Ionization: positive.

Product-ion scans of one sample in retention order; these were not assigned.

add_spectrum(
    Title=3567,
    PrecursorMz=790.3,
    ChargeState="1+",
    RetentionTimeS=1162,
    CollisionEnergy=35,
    moz=[773.3,772.3,767.3,711.6,701.7,688.9,682.0,658.8,641.0,629.0,627.3,609.5,591.2,563.8,535.2,509.3,480.2,456.6,448.2,404.2,309.2,261.3],
    intensity=[28,100,51,71,17,25,36,32,10,17,41,28,20,5,14,48,17,7,34,8,13,5]
)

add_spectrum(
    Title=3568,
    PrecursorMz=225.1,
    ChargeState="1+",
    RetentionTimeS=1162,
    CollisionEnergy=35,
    moz=[207.0],
    intensity=[100]
)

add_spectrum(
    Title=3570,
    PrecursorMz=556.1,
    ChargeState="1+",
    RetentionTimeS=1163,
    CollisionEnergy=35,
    moz=[410.0],
    intensity=[100]
)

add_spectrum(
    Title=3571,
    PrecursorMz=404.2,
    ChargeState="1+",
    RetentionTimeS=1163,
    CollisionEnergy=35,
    moz=[396.2,390.3,387.2,386.1,372.2,365.0,360.2,318.0,286.1,283.7,248.2,247.3,243.4,224.9,180.3,176.2,175.0],
    intensity=[37,6,66,100,34,27,28,40,44,19,34,19,56,33,12,15,40]
)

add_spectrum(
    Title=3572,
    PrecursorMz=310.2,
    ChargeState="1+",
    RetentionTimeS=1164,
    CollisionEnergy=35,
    moz=[251.1],
    intensity=[100]
)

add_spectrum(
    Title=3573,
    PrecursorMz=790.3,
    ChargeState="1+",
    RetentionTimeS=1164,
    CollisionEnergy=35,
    moz=[772.5,771.3,767.9,741.8,740.4,738.9,708.6,701.6,692.4,679.4,661.5,657.1,631.9,628.2,504.3,388.3,381.4,339.5,336.0,315.3,263.0,253.2],
    intensity=[25,27,60,69,47,33,54,27,41,100,52,41,35,81,23,52,15,65,21,22,40,14]
)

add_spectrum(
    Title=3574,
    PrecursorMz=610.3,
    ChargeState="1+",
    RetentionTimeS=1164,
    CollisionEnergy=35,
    moz=[578.3,577.2,449.2,448.2,436.1,398.3,397.3,368.2,366.3,365.2,236.2,195.1],
    intensity=[9,21,23,100,12,24,95,8,4,11,6,15]
)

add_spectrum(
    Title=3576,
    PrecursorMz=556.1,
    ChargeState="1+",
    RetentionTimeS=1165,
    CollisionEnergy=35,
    moz=[410.0,162.1],
    intensity=[100,4]
)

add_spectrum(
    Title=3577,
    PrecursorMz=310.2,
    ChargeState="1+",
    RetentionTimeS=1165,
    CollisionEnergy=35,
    moz=[251.1],
    intensity=[100]
)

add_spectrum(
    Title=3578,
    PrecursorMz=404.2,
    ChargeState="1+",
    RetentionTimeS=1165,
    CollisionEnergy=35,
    moz=[386.3,385.6,358.1,340.3,329.6,243.7,225.3,207.3],
    intensity=[47,26,21,23,7,100,54,22]
)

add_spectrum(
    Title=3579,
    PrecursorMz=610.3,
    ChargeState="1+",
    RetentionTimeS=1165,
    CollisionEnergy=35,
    moz=[578.3,577.3,449.3,448.2,437.3,436.2,398.2,397.2,368.3,365.2,236.2,195.2],
    intensity=[11,23,29,100,4,13,31,94,10,11,8,14]
)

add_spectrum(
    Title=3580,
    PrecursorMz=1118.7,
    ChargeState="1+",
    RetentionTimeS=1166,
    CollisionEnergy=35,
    moz=[1039.5,1004.0,935.5,908.7,892.1,581.1],
    intensity=[17,100,14,57,60,12]
)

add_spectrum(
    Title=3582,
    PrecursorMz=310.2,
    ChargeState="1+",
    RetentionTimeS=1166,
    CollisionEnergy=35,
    moz=[251.1],
    intensity=[100]
)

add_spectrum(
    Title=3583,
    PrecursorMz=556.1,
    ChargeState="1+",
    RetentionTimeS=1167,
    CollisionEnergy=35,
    moz=[410.1],
    intensity=[100]
)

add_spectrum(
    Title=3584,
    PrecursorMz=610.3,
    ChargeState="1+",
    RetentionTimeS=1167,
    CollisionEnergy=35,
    moz=[578.4,577.3,449.3,448.2,436.1,398.2,397.2,368.2,366.2,365.2,236.2,195.1],
    intensity=[8,22,22,100,15,27,99,11,4,9,7,14]
)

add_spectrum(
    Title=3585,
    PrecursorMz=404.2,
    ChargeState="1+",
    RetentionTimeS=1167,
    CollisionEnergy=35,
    moz=[396.4,386.4,368.1,349.3,346.0,324.3,318.0,242.0,225.0,216.0,207.2,195.0,134.3],
    intensity=[62,31,11,14,48,21,32,29,100,17,64,8,9]
)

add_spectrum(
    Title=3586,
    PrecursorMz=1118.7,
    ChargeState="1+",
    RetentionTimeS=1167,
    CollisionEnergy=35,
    moz=[1086.5,992.5,863.4,832.2,830.4,798.2],
    intensity=[44,83,58,24,100,77]
)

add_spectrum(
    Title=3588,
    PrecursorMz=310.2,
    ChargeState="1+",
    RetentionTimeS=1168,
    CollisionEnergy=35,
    moz=[251.1],
    intensity=[100]
)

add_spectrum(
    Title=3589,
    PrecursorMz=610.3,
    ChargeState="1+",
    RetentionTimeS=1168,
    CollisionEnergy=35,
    moz=[578.3,577.3,449.2,448.2,436.1,398.3,397.2,368.2,366.2,365.3,236.2,195.1],
    intensity=[9,22,25,95,12,27,100,11,5,11,8,14]
)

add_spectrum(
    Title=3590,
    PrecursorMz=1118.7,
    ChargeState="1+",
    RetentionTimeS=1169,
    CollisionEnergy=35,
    moz=[977.3,975.5,908.5,896.3,869.1,672.3,428.0],
    intensity=[100,49,11,15,70,62,10]
)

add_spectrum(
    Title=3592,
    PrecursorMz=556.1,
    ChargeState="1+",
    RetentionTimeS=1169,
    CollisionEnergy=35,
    moz=[543.2,538.2,410.0],
    intensity=[6,4,100]
)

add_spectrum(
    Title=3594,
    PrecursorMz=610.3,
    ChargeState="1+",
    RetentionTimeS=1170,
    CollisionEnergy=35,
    moz=[578.4,577.3,449.2,448.2,436.2,398.2,397.2,368.2,366.2,365.1,236.1,195.1],
    intensity=[10,23,27,100,13,31,97,10,6,12,7,15]
)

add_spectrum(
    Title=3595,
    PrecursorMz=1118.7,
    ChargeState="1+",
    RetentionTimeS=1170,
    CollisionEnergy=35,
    moz=[908.4,794.2,743.6],
    intensity=[60,100,32]
)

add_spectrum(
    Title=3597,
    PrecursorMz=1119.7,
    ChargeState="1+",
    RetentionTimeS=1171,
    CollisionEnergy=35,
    moz=[1101.4,1093.5,1091.5,1073.6,1056.8,1022.5,1009.5,962.4,957.5,891.7,833.1,817.4,764.1,467.4],
    intensity=[16,64,9,28,43,100,4,35,5,10,22,14,32,6]
)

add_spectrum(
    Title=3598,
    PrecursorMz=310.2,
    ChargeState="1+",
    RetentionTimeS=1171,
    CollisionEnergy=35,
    moz=[282.0,251.1],
    intensity=[8,100]
)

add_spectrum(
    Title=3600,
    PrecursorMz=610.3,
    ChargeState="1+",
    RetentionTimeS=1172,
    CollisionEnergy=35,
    moz=[578.3,577.3,449.2,448.2,437.2,436.1,398.2,397.2,368.2,366.3,365.3,236.2,195.1],
    intensity=[9,22,25,94,5,16,27,100,11,5,11,6,15]
)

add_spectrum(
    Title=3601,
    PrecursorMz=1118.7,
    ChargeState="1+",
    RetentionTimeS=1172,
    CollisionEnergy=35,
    moz=[1100.6,1008.5,941.8],
    intensity=[50,25,100]
)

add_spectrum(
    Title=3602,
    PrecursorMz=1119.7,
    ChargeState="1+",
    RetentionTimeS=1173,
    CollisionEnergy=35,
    moz=[1087.6,1071.8,1055.0,1053.3,1051.8,974.2,958.0,930.8,914.6,546.4],
    intensity=[7,21,22,47,100,99,29,18,28,33]
)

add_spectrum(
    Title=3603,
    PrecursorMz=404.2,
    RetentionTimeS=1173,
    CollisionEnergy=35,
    moz=[389.3,388.1,386.7,372.2,366.0,362.1,361.2,360.1,358.5,340.0,332.1,320.0,318.2,265.9,230.3,225.2,207.3,205.0,195.2,180.2,162.4,157.2],
    intensity=[5,16,37,12,10,34,18,20,21,22,60,25,8,4,9,100,69,5,20,8,5,12]
)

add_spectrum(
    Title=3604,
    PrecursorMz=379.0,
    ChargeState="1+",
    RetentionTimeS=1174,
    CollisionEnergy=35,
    moz=[310.9,310.0],
    intensity=[100,34]
)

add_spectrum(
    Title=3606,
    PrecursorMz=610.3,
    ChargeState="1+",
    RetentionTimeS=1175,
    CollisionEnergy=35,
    moz=[578.3,577.3,449.2,448.2,437.2,436.1,398.2,397.2,368.1,366.3,365.3,236.1,195.1],
    intensity=[15,23,38,99,5,17,37,100,12,6,12,8,17]
)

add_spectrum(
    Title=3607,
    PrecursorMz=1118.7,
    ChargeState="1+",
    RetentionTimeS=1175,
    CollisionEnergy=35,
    moz=[1085.6,1072.5,1064.4,957.6,956.4,946.0,794.2,792.5,777.0,601.0],
    intensity=[85,100,18,14,16,45,29,22,40,27]
)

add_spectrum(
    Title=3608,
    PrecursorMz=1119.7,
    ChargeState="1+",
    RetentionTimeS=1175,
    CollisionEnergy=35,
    moz=[1100.0,1087.1,1076.0,958.0,813.5,811.0,682.2,640.4,463.4,450.9],
    intensity=[100,80,75,12,21,13,57,48,26,60]
)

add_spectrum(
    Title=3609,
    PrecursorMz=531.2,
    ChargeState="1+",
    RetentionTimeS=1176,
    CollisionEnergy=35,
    moz=[369.0,351.1,207.2,175.1],
    intensity=[99,33,100,13]
)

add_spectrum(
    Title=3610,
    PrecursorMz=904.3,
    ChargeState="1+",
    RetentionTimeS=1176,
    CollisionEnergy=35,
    moz=[887.5,878.8,837.2,798.7,746.6,744.8,679.1,644.5,609.3,569.2,530.8,521.1,510.2,381.3,369.0,297.5],
    intensity=[39,82,53,27,10,100,16,80,13,49,22,27,19,31,12,12]
)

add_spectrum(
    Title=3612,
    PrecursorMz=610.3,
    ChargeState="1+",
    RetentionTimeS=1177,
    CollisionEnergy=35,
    moz=[578.3,577.3,449.3,448.3,436.2,398.3,397.2,368.2,366.3,365.3,236.2,195.1],
    intensity=[10,23,23,100,14,25,98,11,5,11,6,14]
)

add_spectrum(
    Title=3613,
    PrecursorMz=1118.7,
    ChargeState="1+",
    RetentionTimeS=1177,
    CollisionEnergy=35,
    moz=[1073.7,1069.6,957.3,672.1,458.8],
    intensity=[12,100,43,23,22]
)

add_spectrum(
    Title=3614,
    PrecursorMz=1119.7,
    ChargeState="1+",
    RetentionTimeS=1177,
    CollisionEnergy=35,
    moz=[1103.9,1060.5,1021.5,1008.9,987.8,962.6,743.9,739.6,377.5],
    intensity=[100,62,68,79,66,26,38,89,66]
)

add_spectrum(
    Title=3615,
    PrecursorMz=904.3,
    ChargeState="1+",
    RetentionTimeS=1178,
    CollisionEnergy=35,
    moz=[887.7,846.0,845.2,844.4,840.2,824.4,791.5,788.4,779.5,761.0,741.9,732.5,722.5,691.6,531.1,369.3],
    intensity=[13,31,20,74,44,46,13,80,48,38,27,13,14,100,22,18]
)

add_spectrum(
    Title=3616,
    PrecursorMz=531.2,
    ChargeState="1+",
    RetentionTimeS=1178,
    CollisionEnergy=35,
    moz=[513.2,369.1,368.5,351.1,207.2,175.1],
    intensity=[6,100,10,30,90,10]
)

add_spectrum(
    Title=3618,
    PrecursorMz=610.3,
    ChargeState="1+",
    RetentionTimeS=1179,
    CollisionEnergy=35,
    moz=[578.4,577.3,449.2,448.2,436.1,398.3,397.3,368.1,366.2,365.3,236.3,195.1],
    intensity=[12,21,31,100,14,30,99,10,6,12,9,14]
)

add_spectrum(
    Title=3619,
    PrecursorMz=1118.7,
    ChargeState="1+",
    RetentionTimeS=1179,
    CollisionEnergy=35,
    moz=[1102.9,1060.3,985.8,908.2,838.9,689.5,668.1,520.5],
    intensity=[47,100,49,59,69,92,28,60]
)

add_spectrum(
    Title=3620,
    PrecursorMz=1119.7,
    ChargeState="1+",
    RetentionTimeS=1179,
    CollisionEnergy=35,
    moz=[1101.7,1097.4,1077.9,1076.8,958.0,956.9,933.5,808.0,597.1],
    intensity=[10,18,26,10,18,16,100,31,12]
)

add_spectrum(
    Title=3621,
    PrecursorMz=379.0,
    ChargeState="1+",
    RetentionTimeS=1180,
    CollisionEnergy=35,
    moz=[311.1,310.0],
    intensity=[100,40]
)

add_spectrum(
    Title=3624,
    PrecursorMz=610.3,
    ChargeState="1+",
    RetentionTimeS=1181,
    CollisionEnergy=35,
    moz=[578.3,577.3,449.2,448.1,436.1,398.3,397.2,368.2,366.3,365.3,236.2,195.1],
    intensity=[10,21,29,100,14,28,95,10,4,13,7,15]
)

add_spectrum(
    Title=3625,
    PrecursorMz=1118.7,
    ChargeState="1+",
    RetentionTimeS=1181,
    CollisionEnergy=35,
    moz=[1010.0,957.6,682.7,668.1,631.0],
    intensity=[100,29,51,37,11]
)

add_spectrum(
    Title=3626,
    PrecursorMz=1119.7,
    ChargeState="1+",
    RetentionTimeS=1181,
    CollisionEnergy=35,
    moz=[1091.5,1062.0,963.2,937.2,917.2,837.4,667.2,625.4,383.5],
    intensity=[15,31,14,32,13,100,8,18,6]
)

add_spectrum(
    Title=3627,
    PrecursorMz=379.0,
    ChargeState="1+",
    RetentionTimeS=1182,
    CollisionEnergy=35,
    moz=[311.0,310.0],
    intensity=[100,28]
)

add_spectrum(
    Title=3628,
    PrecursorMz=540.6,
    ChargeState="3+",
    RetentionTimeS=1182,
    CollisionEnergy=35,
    moz=[872.4,801.6,736.2,680.1,523.3,522.5,513.0,512.1,492.9,486.1,468.4,427.2,393.1,386.1,378.4,327.1,326.2,316.3],
    intensity=[30,47,10,73,100,25,15,56,39,9,44,40,24,39,37,14,36,48]
)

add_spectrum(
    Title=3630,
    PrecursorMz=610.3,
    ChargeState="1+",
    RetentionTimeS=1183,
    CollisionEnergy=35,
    moz=[578.3,577.3,449.2,448.2,436.2,398.2,397.3,368.2,366.3,365.3,236.2,195.2],
    intensity=[9,24,23,99,15,23,100,10,4,11,7,16]
)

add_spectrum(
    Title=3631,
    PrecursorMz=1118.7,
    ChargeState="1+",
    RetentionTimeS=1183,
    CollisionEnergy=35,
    moz=[1092.9,1061.7,865.4,830.6,450.0],
    intensity=[100,56,29,63,52]
)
